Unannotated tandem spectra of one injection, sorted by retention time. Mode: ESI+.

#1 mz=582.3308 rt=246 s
{582.330, 100},
{579.322, 10},
{133.088, 9},
{177.113, 5},
{89.062, 5},
{579.825, 5},
{337.106, 4},
{144.078, 4},
{267.162, 4},
{233.079, 4},
{558.031, 3},
{371.114, 3},
{166.092, 2},
{580.322, 2},
{285.069, 2},
{134.089, 1},
{197.017, 1},
{149.061, 1}

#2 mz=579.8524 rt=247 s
{133.087, 100},
{89.061, 52},
{177.114, 46},
{337.107, 45},
{144.078, 41},
{365.142, 31},
{267.158, 29},
{233.081, 25},
{366.148, 22},
{367.143, 21},
{338.110, 21},
{371.112, 18},
{577.331, 17},
{166.090, 15},
{354.987, 14},
{339.125, 14},
{221.140, 14},
{285.073, 13}

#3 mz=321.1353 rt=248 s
{321.135, 100},
{306.212, 4},
{197.015, 4},
{305.176, 4},
{229.158, 4},
{138.060, 4},
{95.087, 3},
{123.042, 3},
{173.102, 3},
{215.027, 3},
{123.081, 3},
{167.072, 2},
{302.171, 2},
{131.085, 2},
{163.112, 2},
{145.068, 2},
{228.056, 2},
{157.104, 2}

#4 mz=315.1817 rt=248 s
{149.061, 100},
{315.182, 88},
{105.035, 42},
{107.050, 6},
{150.066, 6},
{106.039, 4},
{158.999, 3},
{98.977, 3}

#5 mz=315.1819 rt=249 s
{315.182, 100},
{149.062, 60},
{105.035, 28},
{150.065, 7},
{107.050, 7},
{237.094, 6},
{98.977, 4},
{106.038, 3},
{255.160, 2},
{158.999, 2},
{182.999, 2},
{209.098, 2},
{201.010, 2},
{211.079, 2}

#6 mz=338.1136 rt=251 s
{338.114, 100},
{336.192, 94},
{160.993, 71},
{179.005, 57},
{105.036, 44},
{197.016, 42},
{109.067, 40},
{215.024, 39},
{105.072, 33},
{285.070, 27},
{320.236, 27},
{243.096, 23},
{161.029, 21},
{166.081, 20},
{125.074, 20},
{175.118, 20},
{233.080, 20}

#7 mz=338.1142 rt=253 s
{338.113, 100},
{215.027, 100},
{160.994, 81},
{179.007, 76},
{149.058, 62},
{105.035, 54},
{267.058, 54},
{336.190, 52},
{107.089, 51},
{285.070, 48},
{207.099, 46},
{247.089, 46},
{336.216, 46},
{119.087, 42},
{133.102, 40},
{167.026, 34},
{163.032, 31},
{95.087, 30}

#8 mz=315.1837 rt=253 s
{149.062, 100},
{105.035, 43},
{315.183, 28},
{313.167, 18},
{150.066, 5},
{106.040, 3},
{107.052, 2},
{135.084, 2}

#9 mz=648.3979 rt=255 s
{337.108, 100},
{338.113, 13},
{133.086, 6},
{303.117, 5},
{89.061, 5},
{333.171, 4},
{149.060, 3},
{383.175, 3},
{305.134, 3},
{335.186, 3},
{435.172, 3},
{177.112, 2},
{233.082, 2},
{102.069, 2},
{307.193, 2},
{423.167, 2},
{331.150, 2}

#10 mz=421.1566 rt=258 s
{222.057, 100},
{247.085, 43},
{419.244, 39},
{197.013, 26},
{149.062, 23},
{419.209, 21},
{267.057, 18},
{215.022, 18},
{233.077, 15},
{211.066, 15},
{179.002, 15},
{217.086, 14},
{221.112, 13},
{205.086, 13},
{125.097, 13},
{160.995, 11},
{421.155, 11},
{285.064, 10}

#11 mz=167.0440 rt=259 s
{104.932, 100},
{91.055, 100},
{122.943, 30},
{84.961, 22},
{105.035, 19},
{92.059, 9},
{147.976, 9},
{97.992, 8},
{65.040, 8},
{124.088, 6},
{103.057, 6},
{119.063, 6},
{81.998, 5},
{100.993, 5},
{102.025, 5},
{112.976, 5},
{134.010, 5},
{100.007, 4}

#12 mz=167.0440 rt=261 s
{104.932, 100},
{91.055, 76},
{84.961, 26},
{105.034, 16},
{97.992, 15},
{147.974, 14},
{124.089, 9},
{112.979, 9},
{65.041, 8},
{122.940, 7},
{145.018, 7},
{72.940, 7},
{106.037, 6},
{82.981, 6},
{100.992, 6},
{120.030, 6},
{105.069, 6},
{102.024, 6}

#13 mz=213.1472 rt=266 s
{105.034, 100},
{149.060, 49},
{106.038, 13},
{77.040, 9},
{150.063, 8},
{95.050, 3},
{91.055, 3}

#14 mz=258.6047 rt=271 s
{105.034, 100},
{197.013, 57},
{179.002, 40},
{160.992, 38},
{215.023, 31},
{163.077, 21},
{106.037, 12},
{184.006, 8},
{164.078, 7},
{77.040, 5},
{147.986, 5},
{115.007, 5},
{198.018, 5},
{117.001, 4},
{216.027, 4},
{91.056, 3},
{165.994, 3},
{133.022, 3}

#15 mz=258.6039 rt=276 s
{105.034, 100},
{179.002, 73},
{197.013, 72},
{160.992, 64},
{215.024, 64},
{163.076, 24},
{106.037, 12},
{184.005, 8},
{180.006, 7},
{198.017, 7},
{216.026, 6},
{165.995, 6},
{112.991, 6},
{211.029, 5},
{161.995, 5},
{193.017, 5},
{133.017, 5},
{147.983, 5}

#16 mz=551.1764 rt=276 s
{331.064, 100},
{295.087, 91},
{313.097, 83},
{313.053, 47},
{215.023, 37},
{197.014, 35},
{333.061, 31},
{179.003, 29},
{277.076, 29},
{160.991, 25},
{332.067, 15},
{296.090, 13},
{315.050, 13},
{314.101, 11},
{515.203, 6},
{255.055, 6},
{314.057, 6},
{399.113, 5}

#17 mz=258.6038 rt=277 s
{105.034, 100},
{197.013, 57},
{160.991, 55},
{179.002, 51},
{215.023, 49},
{163.076, 27},
{106.038, 11},
{147.985, 7},
{165.995, 7},
{180.006, 6},
{216.026, 5},
{175.007, 5},
{191.061, 5},
{193.018, 5},
{184.006, 5},
{133.017, 5},
{164.079, 5},
{112.992, 5}

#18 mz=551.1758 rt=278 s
{295.086, 100},
{331.063, 87},
{313.098, 74},
{313.053, 40},
{215.024, 38},
{197.014, 38},
{179.002, 37},
{333.061, 33},
{160.992, 29},
{277.075, 29},
{315.050, 14},
{332.067, 13},
{314.100, 12},
{296.091, 12},
{314.058, 9},
{515.197, 8},
{261.109, 7},
{237.046, 7}

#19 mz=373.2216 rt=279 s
{373.222, 100},
{197.013, 28},
{160.991, 23},
{215.023, 23},
{258.103, 23},
{295.087, 21},
{179.002, 19},
{105.034, 13},
{313.097, 10},
{277.076, 8},
{191.060, 7},
{209.071, 5},
{197.084, 5},
{149.060, 4},
{206.090, 3},
{173.049, 3},
{313.202, 2},
{163.077, 2}

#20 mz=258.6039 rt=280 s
{197.013, 100},
{179.002, 96},
{160.992, 88},
{215.024, 86},
{105.034, 65},
{163.076, 15},
{165.994, 11},
{180.006, 10},
{147.983, 9},
{112.992, 8},
{184.005, 8},
{198.017, 7},
{191.060, 7},
{216.026, 7},
{106.037, 7},
{161.995, 6},
{173.049, 5},
{233.035, 5}

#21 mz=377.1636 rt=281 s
{258.102, 100},
{295.087, 78},
{197.013, 76},
{215.024, 70},
{179.003, 65},
{160.992, 60},
{105.034, 37},
{277.076, 36},
{313.097, 36},
{197.084, 30},
{191.060, 18},
{206.088, 17},
{173.049, 13},
{145.071, 12},
{296.090, 12},
{209.069, 10},
{237.044, 7},
{198.017, 7}

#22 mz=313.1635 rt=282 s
{149.060, 100},
{105.034, 47},
{313.163, 35},
{179.002, 13},
{160.992, 12},
{197.012, 10},
{215.022, 9},
{150.064, 6},
{133.100, 5},
{145.102, 4},
{107.087, 4},
{106.037, 3},
{93.072, 3},
{121.102, 3},
{119.084, 3},
{135.081, 2},
{109.103, 2},
{149.093, 2}

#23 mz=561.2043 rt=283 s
{323.081, 100},
{341.092, 53},
{313.097, 45},
{295.086, 40},
{261.111, 38},
{215.024, 25},
{197.013, 24},
{324.087, 18},
{277.075, 14},
{179.003, 12},
{262.112, 11},
{160.992, 10},
{342.093, 9},
{314.099, 6},
{353.232, 6},
{323.148, 6},
{296.089, 6},
{255.054, 5}

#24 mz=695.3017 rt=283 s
{457.177, 100},
{387.209, 32},
{458.178, 18},
{369.199, 10},
{261.111, 8},
{301.098, 7},
{287.081, 6},
{367.211, 6},
{459.174, 6},
{693.393, 5},
{353.231, 5},
{295.086, 4},
{365.199, 4},
{317.071, 4},
{365.140, 4},
{388.208, 4},
{349.197, 3},
{261.049, 3}

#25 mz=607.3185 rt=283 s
{387.207, 100},
{369.197, 62},
{388.211, 21},
{351.186, 11},
{370.203, 11},
{261.110, 10},
{247.085, 8},
{269.107, 8},
{366.141, 7},
{365.140, 7},
{367.213, 6},
{607.317, 6},
{229.076, 5},
{287.120, 5},
{333.176, 5},
{251.095, 4},
{367.141, 4},
{371.199, 3}

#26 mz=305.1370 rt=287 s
{305.138, 100},
{197.011, 30},
{229.074, 26},
{179.003, 24},
{215.020, 19},
{105.032, 16},
{160.993, 15},
{183.100, 14},
{247.086, 10},
{303.151, 10},
{171.032, 9},
{211.067, 9},
{288.231, 9},
{174.095, 8},
{187.109, 8},
{134.099, 7},
{273.106, 7},
{223.066, 7}

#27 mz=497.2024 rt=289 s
{261.110, 100},
{437.180, 21},
{497.201, 16},
{377.158, 14},
{262.115, 11},
{259.095, 11},
{175.111, 9},
{117.070, 7},
{317.136, 6},
{438.184, 5},
{378.161, 4},
{257.117, 3},
{157.102, 3},
{95.050, 3},
{318.139, 2},
{133.101, 2}

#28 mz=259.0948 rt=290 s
{259.095, 100},
{131.003, 51},
{197.013, 48},
{179.003, 47},
{215.022, 45},
{105.036, 41},
{160.992, 41},
{106.037, 23},
{164.077, 20},
{112.992, 20},
{181.089, 19},
{149.014, 19},
{145.018, 15},
{85.064, 15},
{133.103, 15}

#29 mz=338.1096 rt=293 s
{336.226, 100},
{133.102, 81},
{179.001, 80},
{137.099, 77},
{187.111, 75},
{160.987, 68},
{105.034, 68},
{197.012, 67},
{245.067, 61},
{95.086, 58},
{169.096, 54},
{107.085, 48},
{159.117, 46},
{215.024, 46},
{149.135, 45},
{171.118, 44},
{336.180, 44},
{111.080, 40}

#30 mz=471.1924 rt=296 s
{261.111, 100},
{245.070, 84},
{471.191, 81},
{263.080, 72},
{301.096, 70},
{227.059, 51},
{319.107, 29},
{283.087, 27},
{233.079, 24},
{262.113, 16},
{302.101, 11},
{259.091, 10},
{209.049, 9},
{264.084, 9},
{227.127, 9},
{246.073, 7},
{357.138, 7},
{245.140, 7}

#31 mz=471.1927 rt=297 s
{261.110, 100},
{233.080, 29},
{471.191, 25},
{245.071, 22},
{263.080, 17},
{262.114, 17},
{301.097, 15},
{227.127, 11},
{227.061, 9},
{319.108, 7},
{259.090, 6},
{283.083, 5},
{469.237, 4},
{234.083, 4},
{209.046, 4},
{125.096, 3},
{245.137, 3},
{153.128, 3}

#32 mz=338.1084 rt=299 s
{338.110, 100},
{215.021, 77},
{179.001, 58},
{160.991, 55},
{197.014, 50},
{318.205, 49},
{336.185, 41},
{318.241, 40},
{95.086, 39},
{141.093, 39},
{149.100, 38},
{133.103, 38},
{245.069, 37},
{267.060, 34},
{121.064, 31},
{335.184, 29},
{285.067, 29},
{105.073, 25}

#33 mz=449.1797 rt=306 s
{449.179, 100},
{333.095, 30},
{334.100, 6},
{233.078, 3},
{139.111, 3},
{259.154, 2},
{227.129, 2},
{245.138, 2},
{241.142, 2},
{125.098, 2},
{447.235, 2},
{171.102, 2},
{97.101, 1},
{193.120, 1},
{351.218, 1},
{149.063, 1},
{185.119, 1},
{167.104, 1}

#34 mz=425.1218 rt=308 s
{425.121, 100},
{163.076, 10},
{105.035, 8},
{149.059, 8},
{233.078, 5},
{422.261, 2},
{381.093, 1},
{233.042, 1},
{125.099, 1},
{135.116, 1},
{101.060, 1},
{191.103, 1},
{165.088, 1},
{423.240, 1},
{275.128, 1},
{179.002, 1},
{255.117, 1},
{207.106, 1}

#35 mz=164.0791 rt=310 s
{121.028, 100},
{105.034, 97},
{77.040, 17},
{84.960, 15},
{122.033, 11},
{106.036, 9},
{81.034, 7},
{111.045, 7},
{78.043, 6},
{124.088, 5},
{93.032, 5},
{100.991, 4}

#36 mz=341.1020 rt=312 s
{105.034, 100},
{163.075, 61},
{240.232, 48},
{149.060, 28},
{113.059, 9},
{95.086, 8},
{145.102, 8},
{215.023, 8},
{106.036, 7},
{105.069, 6},
{197.014, 6},
{241.240, 6},
{179.000, 5},
{181.123, 5},
{93.070, 5},
{160.992, 4},
{183.173, 4},
{77.008, 4}

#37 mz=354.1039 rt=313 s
{179.003, 100},
{197.012, 71},
{215.025, 65},
{160.990, 59},
{354.106, 59},
{313.098, 51},
{335.196, 43},
{105.034, 42},
{81.070, 36},
{91.054, 35},
{107.086, 35},
{310.279, 35},
{263.076, 32},
{285.112, 31},
{352.219, 31},
{109.102, 30},
{157.066, 30},
{93.072, 29}

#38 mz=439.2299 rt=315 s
{439.229, 100},
{436.276, 67},
{233.078, 36},
{437.273, 32},
{149.059, 22},
{211.095, 12},
{91.054, 8},
{201.128, 7},
{160.991, 7},
{111.080, 6},
{167.074, 6},
{135.117, 5},
{125.097, 5},
{215.023, 5},
{379.149, 5},
{437.156, 5},
{129.063, 5},
{107.086, 5}

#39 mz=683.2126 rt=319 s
{337.104, 100},
{353.099, 69},
{353.194, 36},
{387.171, 32},
{338.108, 31},
{367.116, 26},
{365.136, 26},
{366.140, 20},
{354.103, 14},
{369.125, 14},
{233.078, 11},
{369.098, 11},
{388.171, 10},
{354.194, 10},
{681.311, 9},
{351.219, 8},
{369.164, 8},
{263.080, 7}

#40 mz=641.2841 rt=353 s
{453.178, 100},
{641.282, 92},
{227.125, 69},
{337.102, 42},
{471.185, 35},
{245.073, 24},
{454.181, 19},
{335.220, 18},
{415.166, 15},
{263.087, 14},
{189.114, 13},
{639.330, 13},
{328.184, 13},
{338.103, 12},
{301.092, 11},
{453.248, 9},
{472.189, 9},
{341.195, 8}

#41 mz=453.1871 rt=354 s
{453.183, 100},
{451.267, 37},
{179.044, 16},
{369.197, 12},
{105.071, 10},
{119.084, 8},
{163.107, 8},
{355.176, 7},
{125.094, 7},
{419.280, 7},
{161.034, 7},
{134.102, 6},
{249.043, 6},
{371.211, 6},
{109.100, 5},
{251.072, 5},
{173.133, 5},
{105.034, 5}

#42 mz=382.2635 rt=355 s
{171.061, 100},
{382.263, 82},
{173.076, 26},
{172.067, 9},
{109.098, 7},
{105.069, 6},
{127.036, 5},
{147.116, 5},
{243.098, 5},
{259.095, 5},
{285.070, 5},
{79.053, 4},
{293.207, 4},
{149.057, 4},
{105.034, 4},
{129.046, 4},
{158.997, 4},
{135.116, 4}

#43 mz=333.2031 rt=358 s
{149.058, 100},
{105.033, 35},
{331.182, 15},
{333.206, 12},
{189.129, 11},
{150.061, 7},
{251.147, 6},
{154.120, 6},
{171.079, 6},
{95.085, 5},
{125.098, 5},
{199.091, 5}

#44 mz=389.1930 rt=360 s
{136.921, 100},
{154.931, 76},
{172.941, 57},
{190.952, 47},
{389.191, 36},
{149.058, 32},
{341.128, 29},
{105.033, 17},
{305.110, 16},
{359.136, 13},
{323.117, 10},
{138.920, 10},
{387.271, 10},
{208.966, 9},
{261.173, 8},
{158.924, 7},
{74.060, 7},
{140.914, 6}

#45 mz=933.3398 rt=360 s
{619.223, 100},
{620.227, 35},
{621.225, 11},
{637.233, 11},
{469.046, 10},
{638.237, 4},
{451.035, 4},
{622.226, 3},
{470.050, 2}

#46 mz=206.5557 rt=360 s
{105.033, 100},
{197.011, 64},
{179.001, 61},
{160.990, 60},
{165.991, 17},
{184.004, 13},
{147.981, 11},
{202.014, 8},
{77.039, 8},
{95.048, 7},
{106.038, 6},
{91.055, 5},
{201.003, 5},
{105.069, 4},
{148.088, 4},
{179.106, 3}

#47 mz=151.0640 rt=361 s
{105.033, 100},
{77.039, 26},
{149.059, 18},
{106.037, 14},
{95.049, 9},
{78.042, 2},
{81.034, 2}

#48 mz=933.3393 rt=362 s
{619.223, 100},
{620.226, 35},
{621.225, 11},
{469.046, 10},
{637.234, 10},
{451.036, 4},
{638.237, 3},
{622.226, 2},
{470.050, 2}

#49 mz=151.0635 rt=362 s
{105.033, 100},
{77.039, 26},
{149.059, 17},
{106.037, 14},
{95.049, 10},
{78.042, 3},
{81.034, 2}

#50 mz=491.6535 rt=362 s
{334.094, 100},
{149.059, 82},
{105.033, 52},
{475.105, 46},
{371.079, 21},
{476.108, 13},
{335.097, 11},
{197.011, 10},
{389.089, 10},
{179.001, 9},
{267.053, 9},
{160.990, 9},
{215.021, 9},
{285.063, 8},
{150.062, 8},
{249.042, 6},
{345.063, 5},
{372.082, 4}

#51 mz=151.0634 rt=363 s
{105.033, 100},
{77.039, 26},
{149.059, 15},
{106.036, 14},
{95.049, 9},
{78.042, 3}

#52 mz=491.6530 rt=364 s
{334.094, 100},
{149.059, 86},
{105.033, 55},
{475.104, 48},
{371.078, 21},
{476.108, 13},
{335.097, 12},
{197.011, 11},
{389.089, 10},
{179.000, 10},
{215.021, 10},
{267.052, 9},
{160.990, 9},
{285.063, 9},
{150.062, 9},
{249.042, 6},
{345.062, 5},
{106.036, 4}

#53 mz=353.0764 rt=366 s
{105.034, 100},
{149.058, 83},
{179.001, 46},
{215.019, 32},
{197.010, 29},
{160.991, 21},
{150.062, 15},
{267.051, 11},
{145.016, 11},
{285.062, 11},
{293.067, 10},
{211.974, 9},
{249.044, 9},
{311.075, 9},
{106.036, 8},
{351.211, 8},
{351.111, 7},
{109.101, 6}

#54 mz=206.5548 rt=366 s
{105.033, 100},
{197.011, 76},
{160.990, 61},
{179.000, 51},
{165.991, 23},
{77.040, 19},
{202.012, 17},
{147.982, 12},
{95.047, 12},
{183.999, 11},
{116.999, 11},
{161.993, 7},
{198.012, 6},
{106.036, 5},
{199.046, 5},
{93.002, 4}

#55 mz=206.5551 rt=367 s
{197.011, 100},
{105.033, 95},
{178.999, 65},
{160.990, 63},
{165.991, 19},
{77.039, 19},
{147.982, 15},
{184.000, 13},
{95.048, 13},
{117.001, 9},
{161.995, 8},
{106.035, 7},
{202.016, 7},
{179.082, 5},
{180.002, 5},
{78.044, 4},
{198.015, 3},
{81.032, 3}

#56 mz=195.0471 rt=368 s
{105.034, 100},
{179.000, 95},
{160.990, 87},
{165.994, 37},
{184.003, 32},
{77.038, 29},
{117.000, 29},
{147.982, 29},
{135.045, 22},
{106.034, 11},
{95.050, 10},
{107.045, 7},
{179.970, 5}

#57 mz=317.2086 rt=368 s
{149.058, 100},
{105.033, 48},
{150.062, 11},
{106.036, 5}

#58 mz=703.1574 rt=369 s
{407.054, 100},
{389.044, 37},
{409.052, 31},
{408.057, 19},
{391.040, 12},
{149.059, 7},
{390.046, 7},
{410.055, 5},
{267.052, 4},
{285.062, 4},
{371.075, 3},
{215.020, 3},
{197.010, 2},
{179.000, 2}

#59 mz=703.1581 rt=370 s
{407.054, 100},
{389.043, 39},
{409.051, 32},
{408.058, 21},
{391.040, 13},
{149.058, 8},
{390.047, 8},
{285.063, 7},
{267.052, 6},
{410.054, 6},
{371.080, 4},
{215.021, 3},
{179.001, 3},
{197.011, 2},
{249.041, 2},
{317.209, 2},
{411.050, 2},
{425.062, 2}

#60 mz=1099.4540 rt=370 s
{1099.452, 100},
{1039.429, 21},
{1040.436, 8},
{979.409, 7},
{1041.439, 4},
{980.412, 3},
{919.383, 3},
{537.276, 1},
{859.366, 1},
{1042.436, 1},
{799.350, 1},
{417.244, 1},
{477.258, 1},
{981.409, 1},
{357.217, 1},
{739.333, 1},
{920.399, 1},
{478.262, 1}

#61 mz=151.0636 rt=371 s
{105.033, 100},
{77.039, 24},
{149.058, 16},
{106.036, 13},
{95.049, 11},
{78.043, 3},
{81.033, 2}

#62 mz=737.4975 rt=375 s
{737.497, 100},
{734.318, 4},
{674.293, 2},
{735.318, 2},
{381.261, 1},
{614.280, 1},
{337.102, 1},
{735.477, 1},
{381.201, 1},
{421.179, 1},
{675.301, 1},
{734.392, 1}

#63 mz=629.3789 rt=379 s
{315.193, 100},
{187.110, 23},
{316.195, 19},
{149.058, 18},
{337.102, 9},
{317.201, 4},
{269.187, 4},
{279.229, 3},
{188.113, 3},
{407.051, 3},
{227.139, 2},
{319.221, 2},
{261.219, 2}

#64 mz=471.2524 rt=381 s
{471.252, 100},
{405.159, 27},
{423.169, 26},
{469.177, 9},
{369.137, 9},
{351.126, 7},
{387.149, 5},
{406.159, 4},
{233.076, 4},
{261.109, 3},
{424.176, 3},
{388.161, 3},
{428.165, 3},
{95.085, 3},
{135.114, 2},
{105.031, 2},
{370.145, 2},
{313.155, 2}

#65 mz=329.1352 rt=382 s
{163.073, 100},
{149.058, 90},
{119.048, 72},
{105.033, 25},
{164.076, 9},
{150.061, 7},
{120.052, 6},
{91.053, 5},
{106.035, 3}

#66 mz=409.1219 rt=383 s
{409.122, 100},
{405.160, 12},
{351.121, 5},
{178.998, 5},
{105.031, 5},
{163.074, 4},
{95.084, 4},
{407.141, 3},
{287.085, 3},
{137.092, 3},
{149.058, 3},
{197.010, 3},
{329.193, 3},
{159.113, 2},
{311.185, 2},
{193.121, 2},
{387.141, 2},
{257.038, 2}

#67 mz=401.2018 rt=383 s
{401.200, 100},
{345.140, 43},
{149.057, 35},
{197.008, 15},
{271.064, 14},
{105.032, 14},
{289.075, 12},
{179.001, 8},
{156.078, 8},
{160.991, 8},
{399.178, 7},
{163.072, 5},
{187.062, 5},
{215.022, 5},
{311.188, 5},
{267.050, 4},
{204.041, 4},
{346.145, 4}

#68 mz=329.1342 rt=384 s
{149.058, 100},
{163.073, 90},
{119.048, 48},
{105.032, 41},
{150.061, 8},
{164.077, 6},
{120.051, 5},
{91.053, 5}

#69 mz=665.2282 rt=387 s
{351.116, 100},
{337.100, 72},
{663.422, 56},
{352.119, 20},
{338.104, 13},
{353.131, 4}

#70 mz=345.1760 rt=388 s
{345.175, 100},
{289.114, 48},
{105.033, 45},
{163.073, 37},
{233.052, 13},
{290.119, 8},
{215.041, 6},
{149.057, 6},
{164.076, 5},
{121.102, 4},
{210.962, 3},
{107.085, 2},
{192.954, 2},
{173.097, 2},
{91.052, 2},
{106.034, 2},
{253.195, 2}

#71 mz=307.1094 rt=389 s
{165.089, 100},
{193.119, 34},
{163.072, 18},
{105.032, 16},
{179.104, 14},
{260.198, 13},
{123.042, 10},
{288.192, 9},
{166.091, 9},
{149.057, 8},
{192.135, 6},
{205.156, 6},
{93.068, 6},
{117.069, 6},
{164.106, 5},
{180.106, 5},
{95.085, 4},
{165.127, 4}

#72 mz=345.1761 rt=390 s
{345.175, 100},
{105.032, 94},
{163.072, 78},
{289.113, 35},
{215.035, 14},
{164.076, 13},
{233.051, 10},
{106.036, 10},
{159.113, 9},
{197.010, 7},
{121.098, 7},
{149.056, 6},
{179.000, 6},
{135.113, 6},
{107.082, 6},
{205.044, 5},
{253.189, 5},
{343.221, 5}

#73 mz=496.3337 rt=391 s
{184.071, 100},
{104.106, 20},
{496.331, 14},
{124.998, 7},
{185.075, 6},
{313.270, 5},
{86.095, 4},
{478.324, 4},
{149.056, 2}

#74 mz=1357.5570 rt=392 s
{1357.556, 100},
{1297.536, 15},
{1298.536, 9},
{1237.517, 5},
{1299.542, 4},
{1238.514, 3},
{1300.545, 1},
{1177.477, 1},
{1239.536, 1},
{337.097, 1},
{495.291, 1},
{143.073, 1},
{736.359, 1},
{796.391, 1},
{615.325, 1},
{1179.516, 1},
{231.114, 1},
{338.106, 1}

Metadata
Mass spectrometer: maXis
This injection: material: swab; dose: medium
Study: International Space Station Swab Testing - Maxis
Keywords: International Space Station, ISS, Swabs, Test
